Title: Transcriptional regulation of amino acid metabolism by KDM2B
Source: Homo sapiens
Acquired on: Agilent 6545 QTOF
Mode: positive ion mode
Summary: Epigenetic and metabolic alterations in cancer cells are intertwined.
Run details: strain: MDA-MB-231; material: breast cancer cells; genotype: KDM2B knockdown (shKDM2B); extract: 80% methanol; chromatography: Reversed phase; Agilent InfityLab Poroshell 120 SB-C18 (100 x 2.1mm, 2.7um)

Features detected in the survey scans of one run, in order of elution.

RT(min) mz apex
16.07 465.4483 2.0e5
16.07 354.3248 1.8e5
16.08 237.2206 2.7e5
16.08 348.2999 1.9e5
16.10 297.2888 8.1e5
16.10 290.2676 7.2e5
16.10 169.0855 2.6e5
16.10 161.0957 1.6e5
16.11 364.2579 6.1e5
16.11 308.9188 2.9e5
16.11 373.3662 2.5e5
16.11 273.2419 2.4e5
16.11 390.1114 1.9e5
16.11 366.2267 1.7e5
16.12 220.1771 1.3e6
16.12 341.1824 7.6e5
16.12 346.3309 4.5e5
16.12 390.2844 3.4e5
16.12 163.1325 2.6e5
16.12 389.3607 2.0e5
16.12 209.1893 2.0e5
16.12 86.9528 1.8e5
16.14 252.1949 1.2e6
16.14 253.2155 7.9e5
16.14 257.2104 3.4e5
16.14 269.2101 3.2e5
16.14 373.2568 2.6e5
16.14 383.1266 1.9e5
16.15 278.1744 3.8e5
16.15 303.2313 2.2e5
16.15 237.2208 2.0e5
16.15 488.4297 1.9e5
16.15 953.8703 1.7e5
16.16 384.3456 7.0e5
16.16 160.9528 2.6e5
16.16 572.4852 2.2e5
16.16 364.8327 1.7e5
16.17 298.2732 7.7e5
16.18 952.8678 2.7e5
16.19 299.3048 1.3e6
16.19 241.2264 5.2e5
16.19 306.2633 2.1e5
16.19 938.8520 1.7e5
16.19 571.4877 1.7e5
16.20 87.0808 6.7e5
16.20 314.2679 3.1e5
16.20 183.1375 1.6e5
16.23 267.2425 1.0e6
16.23 453.3926 5.1e5
16.23 352.2686 3.1e5
16.23 517.8364 2.6e5
16.23 519.4594 2.4e5
16.23 108.0809 2.4e5
16.23 119.9803 2.1e5
16.23 389.3705 2.1e5
16.23 223.2052 1.9e5
16.24 519.1422 5.3e5
16.24 470.4387 2.0e5
16.24 273.2052 1.6e5
16.25 310.2000 5.0e5
16.25 396.4028 2.1e5
16.26 264.2525 2.6e5
16.26 558.4685 1.7e5
16.27 253.2152 1.3e6
16.27 369.1245 3.9e5
16.27 247.2260 2.4e5
16.27 520.4567 2.1e5
16.27 386.1513 1.7e5
16.28 287.2208 1.2e6
16.28 133.1010 8.6e5
16.28 111.1168 8.5e5
16.28 373.3763 3.7e5
16.28 465.3749 3.3e5
16.28 471.4029 2.6e5
16.30 183.1010 2.5e5
16.30 334.1850 2.1e5
16.30 311.1841 2.0e5
16.30 460.4432 1.6e5
16.31 256.2263 4.3e5
16.31 474.4505 4.3e5
16.31 194.1172 3.8e5
16.31 951.8695 2.1e5
16.31 468.4099 1.8e5
16.31 557.4735 1.6e5
16.32 514.4668 3.7e5
16.32 390.2843 2.8e5
16.32 312.3250 2.8e5
16.32 169.1330 2.4e5
16.32 317.3035 2.0e5
16.32 462.4329 1.6e5
16.33 307.1895 5.4e5
16.33 235.1687 4.6e5
16.33 308.2787 3.2e5
16.34 316.3106 1.1e6
16.34 518.4566 6.6e5
16.34 328.2143 3.7e5
16.34 373.3664 2.6e5
16.34 439.4324 2.2e5
16.34 685.6044 1.6e5
16.35 339.3353 1.2e6
16.35 395.4035 4.4e5
16.35 214.2160 4.1e5
16.35 371.1002 2.6e5
16.35 678.6934 1.7e5
16.35 314.1455 1.6e5
16.36 180.1015 1.6e5
16.38 356.2782 1.7e5
16.39 173.0283 7.0e5
16.39 352.3046 5.8e5
16.39 317.2099 2.4e5
16.39 344.3152 2.2e5
16.39 237.0771 2.0e5
16.39 205.1614 1.9e5
16.40 198.1849 4.3e5
16.40 117.0910 2.6e5
16.41 226.1792 8.5e5
16.41 403.2310 4.8e5
16.41 152.0083 4.1e5
16.41 313.2730 3.0e5
16.41 181.1583 2.0e5
16.42 242.2109 1.1e6
16.42 297.2413 8.5e5
16.42 258.2419 5.9e5
16.42 314.2683 4.7e5
16.42 209.1528 4.3e5
16.42 311.2570 3.1e5
16.42 268.2457 2.0e5
16.42 144.1380 1.8e5
16.42 143.1064 1.6e5
16.43 396.3310 8.2e5
16.43 780.7256 8.0e5
16.43 243.1946 7.4e5
16.43 330.2626 4.9e5
16.43 300.2890 2.8e5
16.43 298.2733 2.4e5
16.43 484.4596 1.8e5
16.43 558.4688 1.6e5
16.44 95.0857 4.7e5
16.44 211.1688 3.4e5
16.44 259.1898 2.9e5
16.44 938.8510 1.9e5
16.44 225.1842 1.6e5
16.46 253.2152 1.2e6
16.46 440.3580 9.5e5
16.46 235.2047 7.7e5
16.46 354.3167 3.1e5
16.46 193.1583 2.8e5
16.46 169.0856 2.7e5
16.46 232.1900 2.5e5
16.46 97.7305 2.2e5
16.46 327.2519 1.6e5
16.47 302.2679 6.3e5
16.47 383.3329 2.9e5
16.47 501.4873 1.7e5
16.48 316.2835 1.2e6
16.48 133.0792 9.5e5
16.48 299.2577 9.2e5
16.48 263.2360 3.3e5
16.48 301.2154 2.8e5
16.48 257.2104 2.2e5
16.48 475.4540 2.1e5
16.49 425.3801 4.4e5
16.49 173.1320 2.1e5
16.49 533.4622 2.0e5
16.50 484.3835 6.1e5
16.50 312.3250 3.2e5
16.50 373.3761 2.5e5
16.50 213.1843 2.3e5
16.50 293.1741 2.1e5
16.50 782.7295 1.7e5
16.51 514.4663 3.9e5
16.51 269.2469 3.1e5
16.51 234.1330 2.2e5
16.52 492.4046 2.9e5
16.52 466.4110 2.6e5
16.52 88.9687 1.9e5
16.52 349.2583 1.6e5
16.52 468.4583 1.6e5
16.54 255.2314 1.1e6
16.54 339.2059 7.7e5
16.54 514.4490 5.3e5
16.54 432.4497 4.6e5
16.54 154.0569 2.6e5
16.54 195.0150 2.0e5
16.54 468.4099 2.0e5
16.55 354.3250 2.0e5
16.56 572.4343 2.6e5
16.56 389.3612 2.4e5
16.56 237.2207 1.8e5
16.58 505.1442 5.5e5
16.58 484.4618 2.4e5
16.58 589.5576 1.9e5
16.58 200.1639 1.8e5
16.59 517.4609 3.8e5
16.59 660.4872 3.0e5
16.59 616.4605 2.5e5
16.59 298.2733 2.2e5
16.60 111.0805 2.7e5
16.60 141.0906 2.1e5
16.60 870.8106 2.1e5
